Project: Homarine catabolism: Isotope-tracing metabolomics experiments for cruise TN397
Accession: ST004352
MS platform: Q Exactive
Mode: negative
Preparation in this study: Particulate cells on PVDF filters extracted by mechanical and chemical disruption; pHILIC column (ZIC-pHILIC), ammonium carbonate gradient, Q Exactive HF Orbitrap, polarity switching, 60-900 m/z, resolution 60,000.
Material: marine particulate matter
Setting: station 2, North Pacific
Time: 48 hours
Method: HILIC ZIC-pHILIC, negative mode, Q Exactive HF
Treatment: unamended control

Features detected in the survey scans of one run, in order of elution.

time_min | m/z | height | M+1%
18.25 | 145.0512 | 4.7e5 | -
18.25 | 148.0509 | 4.1e5 | -
18.25 | 120.0558 | 4.0e5 | -
18.25 | 105.0448 | 3.8e5 | -
18.25 | 136.0508 | 3.8e5 | -
18.25 | 122.0350 | 3.7e5 | -
18.25 | 131.0355 | 3.4e5 | -
18.25 | 134.0351 | 3.3e5 | -
18.25 | 130.0402 | 3.0e5 | -
18.25 | 90.0087 | 2.8e5 | -
18.25 | 118.0401 | 2.8e5 | -
18.25 | 121.0510 | 2.7e5 | -
18.25 | 163.0618 | 2.6e5 | -
18.25 | 133.0511 | 2.6e5 | -
18.25 | 93.0083 | 2.5e5 | -
18.25 | 107.0241 | 2.4e5 | -
18.25 | 157.0512 | 2.0e5 | -
18.25 | 171.0670 | 1.9e5 | -
18.25 | 108.0193 | 1.8e5 | -
18.25 | 175.0620 | 1.6e5 | -
18.25 | 147.0668 | 1.5e5 | -
18.25 | 149.0461 | 1.4e5 | -
18.25 | 177.0777 | 1.3e5 | -
18.25 | 96.0556 | 1.1e5 | -
18.25 | 138.0665 | 1.0e5 | -
18.25 | 134.0716 | 9.1e4 | -
18.25 | 161.0462 | 8.8e4 | -
18.25 | 172.0623 | 8.5e4 | -
18.25 | 173.0826 | 7.8e4 | -
18.25 | 138.0301 | 6.8e4 | -
18.25 | 190.0729 | 5.6e4 | -
18.25 | 76.0028 | 4.9e4 | -
18.25 | 165.0776 | 4.7e4 | -
18.26 | 61.0015 | 2.1e5 | -
18.33 | 76.9869 | 1.7e5 | -
18.36 | 80.9640 | 5.7e5 | -
18.37 | 66.0085 | 2.7e5 | -
18.37 | 65.9974 | 1.6e5 | -
18.37 | 125.0347 | 1.2e5 | -
18.37 | 108.0557 | 9.5e4 | -
18.37 | 84.0192 | 9.4e4 | -
18.37 | 98.0349 | 6.0e4 | -
18.37 | 152.0458 | 5.6e4 | -
18.39 | 272.9245 | 4.4e4 | -
18.40 | 61.9982 | 9.2e4 | -
18.42 | 80.9640 | 5.7e5 | -
18.45 | 98.9658 | 5.3e5 | -
18.47 | 61.0270 | 9.0e4 | -
18.48 | 61.0021 | 1.9e5 | -
18.50 | 122.0350 | 1.5e5 | -
18.50 | 129.0912 | 1.3e5 | -
18.51 | 207.9529 | 5.1e4 | -
18.51 | 177.0778 | 4.6e4 | -
18.54 | 213.0738 | 9.1e4 | -
18.62 | 78.9178 | 9.2e4 | -
18.62 | 136.9392 | 8.3e4 | -
18.64 | 61.0368 | 6.4e4 | -
18.65 | 73.0158 | 4.5e4 | -
18.67 | 61.0175 | 3.4e5 | -
18.67 | 214.0803 | 8.6e4 | -
18.72 | 107.0492 | 4.5e4 | -
18.73 | 76.9902 | 4.7e5 | -
18.73 | 61.0042 | 7.8e4 | -
18.79 | 116.9275 | 3.9e5 | -
18.84 | 122.0350 | 1.6e5 | -
18.84 | 138.9313 | 1.6e5 | -
18.84 | 78.9579 | 1.4e5 | -
18.84 | 66.0085 | 1.1e5 | -
18.84 | 76.9869 | 6.2e4 | -
18.84 | 67.0289 | 6.2e4 | -
18.84 | 65.9974 | 6.1e4 | -
18.86 | 158.9247 | 4.1e5 | -
18.86 | 84.0192 | 5.6e4 | -
18.86 | 69.0083 | 5.2e4 | -
18.89 | 149.0461 | 6.4e4 | -
18.89 | 160.0509 | 5.8e4 | -
18.90 | 132.0558 | 4.7e5 | -
18.90 | 145.0512 | 2.2e5 | -
18.90 | 148.0509 | 2.1e5 | -
18.90 | 105.0448 | 1.9e5 | -
18.90 | 131.0355 | 1.9e5 | -
18.90 | 118.0401 | 1.7e5 | -
18.90 | 121.0510 | 1.7e5 | -
18.90 | 163.0618 | 1.6e5 | -
18.90 | 130.0401 | 1.6e5 | -
18.90 | 133.0511 | 1.4e5 | -
18.90 | 171.0669 | 1.3e5 | -
18.90 | 90.0087 | 1.3e5 | -
18.90 | 150.0665 | 1.3e5 | -
18.90 | 116.0244 | 8.2e4 | -
18.90 | 119.0242 | 7.6e4 | -
18.90 | 260.8616 | 7.1e4 | -
18.90 | 186.0781 | 6.7e4 | -
18.90 | 89.0134 | 6.2e4 | -
18.90 | 187.0621 | 6.0e4 | -
18.90 | 144.0560 | 5.7e4 | -
18.90 | 173.0463 | 5.6e4 | -
18.90 | 108.0557 | 4.8e4 | -
18.90 | 140.0458 | 4.8e4 | -
18.90 | 166.0616 | 4.5e4 | -
18.92 | 161.0462 | 4.7e4 | -
18.93 | 164.0458 | 4.9e4 | -
18.95 | 157.0513 | 1.1e5 | -
18.96 | 213.0738 | 1.0e5 | -
18.96 | 102.0550 | 5.4e4 | -
18.98 | 98.9658 | 5.6e5 | -
18.98 | 145.0974 | 1.1e5 | -
19.07 | 61.0011 | 3.5e5 | -
19.07 | 99.0440 | 4.7e4 | -
19.10 | 61.0431 | 4.6e4 | -
19.12 | 61.0032 | 6.2e4 | -
19.15 | 256.9468 | 5.1e4 | -
19.17 | 131.0354 | 1.7e5 | -
19.17 | 122.0349 | 1.5e5 | -
19.21 | 80.9157 | 1.6e5 | -
19.21 | 136.9391 | 1.4e5 | -
19.21 | 78.9177 | 1.2e5 | -
19.23 | 81.0447 | 2.7e5 | -
19.23 | 122.0350 | 2.0e5 | -
19.23 | 66.0085 | 2.0e5 | -
19.23 | 65.9974 | 1.2e5 | -
19.23 | 214.0808 | 8.0e4 | -
19.23 | 123.0190 | 6.3e4 | -
19.23 | 127.0503 | 6.0e4 | -
19.23 | 108.0557 | 5.8e4 | -
19.23 | 110.0237 | 5.1e4 | -
19.26 | 116.0343 | 4.5e4 | -
19.31 | 61.1154 | 2.1e5 | -
19.32 | 73.0158 | 4.6e4 | -
19.32 | 134.0715 | 4.6e4 | -
19.34 | 61.0174 | 4.2e5 | -
19.34 | 61.0274 | 7.3e4 | -
19.34 | 61.0052 | 6.0e4 | -
19.34 | 211.9124 | 4.4e4 | -
19.37 | 76.9869 | 1.1e5 | -
19.37 | 149.0461 | 9.9e4 | -
19.37 | 69.0082 | 9.1e4 | -
19.37 | 98.0348 | 7.4e4 | -
19.37 | 139.0505 | 5.4e4 | -
19.37 | 94.0036 | 4.5e4 | -
19.38 | 91.0291 | 5.4e5 | 9
19.38 | 68.0130 | 4.6e5 | -
19.38 | 92.0243 | 3.7e5 | -
19.38 | 132.0558 | 3.5e5 | -
19.38 | 136.0507 | 2.9e5 | -
19.38 | 145.0512 | 2.6e5 | -
19.38 | 120.0557 | 2.5e5 | -
19.38 | 105.0447 | 2.3e5 | -
19.38 | 148.0509 | 2.3e5 | -
19.38 | 134.0351 | 2.2e5 | -
19.38 | 110.0349 | 2.1e5 | -
19.38 | 95.0240 | 2.0e5 | -
19.38 | 163.0618 | 1.9e5 | -
19.38 | 131.0355 | 1.8e5 | -
19.38 | 130.0401 | 1.8e5 | -
19.38 | 123.0554 | 1.6e5 | -
19.38 | 107.0240 | 1.6e5 | -
19.38 | 93.0083 | 1.5e5 | -
19.38 | 118.0401 | 1.4e5 | -
19.38 | 159.0669 | 1.3e5 | -
19.38 | 157.0512 | 1.3e5 | -
19.38 | 147.0668 | 9.8e4 | -
19.38 | 84.0192 | 7.7e4 | -
19.38 | 104.0244 | 7.4e4 | -
19.38 | 216.0890 | 5.0e4 | -
19.38 | 127.0503 | 5.0e4 | -
19.38 | 112.0394 | 4.9e4 | -
19.40 | 171.0670 | 1.1e5 | -
19.40 | 146.0352 | 7.1e4 | -
19.40 | 187.0620 | 6.1e4 | -
19.40 | 72.9919 | 4.9e4 | -
19.40 | 118.9411 | 4.8e4 | -
19.43 | 90.0087 | 1.8e5 | -
19.43 | 214.0811 | 1.1e5 | -
19.43 | 144.0559 | 9.2e4 | -
19.43 | 172.0623 | 5.4e4 | -
19.43 | 112.9845 | 4.4e4 | -
19.45 | 98.9657 | 5.7e5 | -
19.45 | 80.9157 | 1.1e5 | -
19.45 | 136.9391 | 9.0e4 | -
19.45 | 263.9121 | 5.1e4 | -
19.46 | 61.0368 | 6.0e4 | -
19.51 | 211.9118 | 4.4e4 | -
19.54 | 122.0349 | 1.9e5 | -
19.63 | 132.0558 | 5.0e5 | -
19.63 | 136.0507 | 4.6e5 | -
19.63 | 122.0349 | 4.2e5 | -
19.63 | 145.0512 | 4.1e5 | -
19.63 | 82.0287 | 4.0e5 | -
19.63 | 66.0085 | 3.6e5 | -
19.63 | 148.0508 | 3.5e5 | -
19.63 | 110.0349 | 3.5e5 | -
19.63 | 95.0240 | 3.3e5 | -
19.63 | 124.0507 | 2.9e5 | -
19.63 | 163.0618 | 2.9e5 | -
19.63 | 97.0396 | 2.7e5 | -
19.63 | 121.0509 | 2.6e5 | -
19.63 | 107.0240 | 2.6e5 | -
19.63 | 111.0554 | 2.5e5 | -
19.63 | 131.0354 | 2.4e5 | -
19.63 | 130.0401 | 2.4e5 | -
19.63 | 108.0193 | 2.3e5 | -
19.63 | 150.0665 | 2.2e5 | -
19.63 | 93.0083 | 2.1e5 | -
19.63 | 175.0619 | 2.1e5 | -
19.63 | 65.9974 | 2.0e5 | -
19.63 | 121.0397 | 2.0e5 | -
19.63 | 90.0087 | 2.0e5 | -
19.63 | 159.0669 | 2.0e5 | -
19.63 | 171.0669 | 1.9e5 | -
19.63 | 162.0666 | 1.8e5 | -
19.63 | 69.0082 | 1.7e5 | -
19.63 | 125.0347 | 1.7e5 | -
19.63 | 157.0512 | 1.6e5 | -
19.63 | 149.0461 | 1.5e5 | -
19.63 | 138.0664 | 1.5e5 | -
19.63 | 161.0461 | 1.1e5 | -
19.63 | 98.0349 | 1.0e5 | -
19.63 | 186.0780 | 1.0e5 | -
19.63 | 96.0081 | 1.0e5 | -
19.63 | 152.0457 | 1.0e5 | -
19.63 | 140.0457 | 9.9e4 | -
19.63 | 133.0398 | 9.7e4 | -
19.63 | 134.0715 | 9.1e4 | -
19.63 | 166.0616 | 8.2e4 | -
19.63 | 123.0190 | 7.3e4 | -
19.63 | 127.0503 | 7.1e4 | -
19.63 | 173.0826 | 6.1e4 | -
19.65 | 256.9467 | 4.6e4 | -
19.68 | 61.0175 | 4.0e5 | -
19.73 | 115.0754 | 3.8e5 | -
19.73 | 112.0142 | 5.2e4 | -
19.74 | 89.0233 | 1.5e5 | -
19.74 | 61.0269 | 8.0e4 | -
19.76 | 98.9657 | 5.0e5 | -
19.76 | 61.0173 | 4.0e5 | -
19.79 | 80.9157 | 1.9e5 | -
19.79 | 78.9177 | 1.6e5 | -
19.79 | 134.8937 | 8.2e4 | -
19.79 | 214.0802 | 6.7e4 | -
19.80 | 115.0754 | 3.8e5 | -
19.80 | 121.0509 | 2.9e5 | -
19.80 | 136.9391 | 2.0e5 | -
19.80 | 66.0085 | 1.8e5 | -
19.80 | 98.9548 | 1.7e5 | -
19.80 | 108.0193 | 1.7e5 | -
19.80 | 133.0510 | 1.6e5 | -
19.80 | 118.9411 | 1.0e5 | -
19.80 | 177.0777 | 8.0e4 | -
19.80 | 187.0621 | 6.9e4 | -
19.80 | 166.0616 | 5.8e4 | -
19.80 | 120.0193 | 5.5e4 | -
19.82 | 68.0130 | 3.4e5 | -
19.82 | 136.0507 | 2.7e5 | -
19.82 | 148.0509 | 2.4e5 | -
19.82 | 163.0618 | 2.1e5 | -
19.82 | 131.0355 | 1.9e5 | -
19.82 | 107.0240 | 1.8e5 | -
19.82 | 93.0083 | 1.6e5 | -
19.82 | 107.0433 | 1.6e5 | -
19.82 | 111.0553 | 1.5e5 | -
19.82 | 111.0190 | 1.3e5 | -
19.82 | 159.0669 | 1.1e5 | -
19.82 | 147.0668 | 9.2e4 | -
19.82 | 125.0347 | 8.9e4 | -
19.82 | 138.0664 | 8.2e4 | -
19.82 | 84.0192 | 8.1e4 | -
19.82 | 67.0289 | 7.3e4 | -
19.82 | 134.0714 | 5.9e4 | -
19.82 | 173.0462 | 5.9e4 | -
19.83 | 131.0817 | 1.5e5 | -
19.83 | 61.0026 | 1.3e5 | -
19.83 | 98.0348 | 4.5e4 | -
19.86 | 61.0431 | 4.9e4 | -
19.88 | 76.9869 | 2.5e5 | -
19.91 | 132.0558 | 5.6e5 | -
19.91 | 92.0243 | 4.1e5 | -
19.91 | 145.0512 | 3.3e5 | -
19.91 | 122.0349 | 3.3e5 | -
19.91 | 105.0448 | 3.2e5 | -
19.91 | 120.0557 | 3.1e5 | -
19.91 | 163.0618 | 2.7e5 | -
19.91 | 90.0087 | 2.7e5 | -
19.91 | 131.0355 | 2.7e5 | -
19.91 | 134.0351 | 2.6e5 | -
19.91 | 130.0401 | 2.3e5 | -
19.91 | 118.0401 | 2.1e5 | -
19.91 | 157.0512 | 1.6e5 | -
19.91 | 171.0669 | 1.6e5 | -
19.91 | 108.0192 | 1.5e5 | -
19.91 | 150.0665 | 1.4e5 | -
19.91 | 162.0666 | 1.3e5 | -
19.91 | 89.0134 | 1.1e5 | -
19.91 | 119.0241 | 1.1e5 | -
19.91 | 137.0348 | 1.1e5 | -
19.91 | 116.0244 | 1.0e5 | -
19.91 | 144.0559 | 9.2e4 | -
19.91 | 96.0557 | 8.9e4 | -
19.91 | 189.0778 | 7.8e4 | -
19.91 | 160.0509 | 7.5e4 | -
19.91 | 198.0783 | 7.5e4 | -
19.91 | 146.0352 | 6.7e4 | -
19.91 | 150.0301 | 5.8e4 | -
19.91 | 119.0605 | 5.6e4 | -
19.91 | 158.0466 | 5.5e4 | -
19.91 | 138.0301 | 5.2e4 | -
19.91 | 142.0403 | 4.5e4 | -
19.93 | 172.0623 | 6.7e4 | -
19.96 | 134.9810 | 1.8e5 | -
19.96 | 214.0813 | 6.7e4 | -
19.97 | 98.9657 | 4.6e5 | -
19.97 | 151.0393 | 4.7e4 | -
19.99 | 93.0335 | 4.7e5 | -
20.02 | 132.9834 | 5.7e5 | -
20.05 | 61.0007 | 4.6e5 | -
20.08 | 211.9119 | 4.9e4 | -
20.11 | 164.9388 | 4.5e4 | -
20.13 | 61.0088 | 5.6e4 | -
20.14 | 214.0799 | 8.5e4 | -
20.16 | 61.0011 | 3.6e5 | -
20.16 | 134.9810 | 2.0e5 | -
20.16 | 136.9391 | 1.2e5 | -
20.16 | 98.9548 | 1.1e5 | -
20.16 | 80.9157 | 9.5e4 | -
20.18 | 98.9657 | 4.6e5 | -
20.18 | 94.0368 | 5.2e4 | -
20.19 | 61.0175 | 4.8e5 | -
20.19 | 98.0349 | 4.9e4 | -
20.22 | 121.0397 | 1.0e5 | -
20.22 | 76.9868 | 9.4e4 | -
20.22 | 67.0289 | 6.9e4 | -
20.22 | 84.0273 | 5.2e4 | -
20.24 | 107.0491 | 5.0e4 | -
20.25 | 61.0271 | 7.6e4 | -
20.30 | 136.0508 | 2.6e5 | -
20.30 | 157.0512 | 1.2e5 | -
20.30 | 189.0777 | 5.2e4 | -
20.32 | 107.0353 | 5.4e5 | -
20.32 | 122.0350 | 2.0e5 | -
20.32 | 145.0512 | 2.0e5 | -
20.32 | 148.0508 | 1.8e5 | -
20.32 | 120.0557 | 1.7e5 | -
20.32 | 130.0401 | 1.6e5 | -
20.32 | 121.0510 | 1.5e5 | -
20.32 | 133.0510 | 1.3e5 | -
20.32 | 118.0401 | 1.3e5 | -
20.32 | 175.0619 | 1.0e5 | -
20.32 | 94.0287 | 7.7e4 | -
20.35 | 143.0705 | 4.7e4 | -
20.35 | 215.0096 | 4.5e4 | -
20.36 | 61.0175 | 4.5e5 | -
20.36 | 135.9442 | 3.3e5 | -
20.38 | 68.0130 | 5.3e5 | -
20.38 | 92.0242 | 4.9e5 | -
20.38 | 136.0507 | 3.2e5 | -
20.38 | 148.0509 | 2.9e5 | -
20.38 | 145.0512 | 2.8e5 | -
20.38 | 66.0085 | 2.7e5 | -
20.38 | 95.0240 | 2.6e5 | -
20.38 | 122.0349 | 2.5e5 | -
20.38 | 163.0618 | 2.1e5 | -
20.38 | 61.1154 | 1.9e5 | -
20.38 | 108.0193 | 1.8e5 | -
20.38 | 93.0083 | 1.7e5 | -
20.38 | 90.0087 | 1.6e5 | -
20.38 | 65.9974 | 1.4e5 | -
20.38 | 159.0670 | 1.3e5 | -
20.38 | 149.0461 | 1.1e5 | -
20.38 | 69.0082 | 1.0e5 | -
20.38 | 161.0461 | 9.1e4 | -
20.38 | 186.0780 | 8.6e4 | -
20.38 | 84.0192 | 8.5e4 | -
20.38 | 152.0458 | 8.1e4 | -
20.38 | 140.0457 | 7.7e4 | -
20.38 | 127.0503 | 7.3e4 | -
20.38 | 150.0301 | 7.0e4 | -
20.38 | 138.0301 | 5.3e4 | -
20.38 | 187.0620 | 5.2e4 | -
20.38 | 166.0615 | 5.1e4 | -
20.38 | 160.0509 | 5.1e4 | -
20.38 | 174.9405 | 4.5e4 | -
20.39 | 112.0394 | 5.1e4 | -
20.41 | 112.0143 | 4.7e4 | -
20.42 | 61.0011 | 2.6e5 | -
20.44 | 134.0351 | 2.0e5 | -
20.44 | 123.0190 | 5.1e4 | -
20.47 | 61.0272 | 6.7e4 | -
20.50 | 137.9397 | 1.5e5 | -
20.53 | 80.9157 | 2.1e5 | -
20.53 | 121.0509 | 1.7e5 | -
20.53 | 136.9392 | 1.6e5 | -
20.53 | 98.9548 | 1.6e5 | -
20.53 | 78.9177 | 1.1e5 | -
20.55 | 122.0350 | 2.0e5 | -
20.55 | 108.0193 | 1.6e5 | -
20.55 | 107.0241 | 1.6e5 | -
20.55 | 66.0085 | 1.5e5 | -
20.55 | 84.0192 | 8.6e4 | -
20.55 | 159.0669 | 7.7e4 | -
20.55 | 102.0549 | 4.9e4 | -
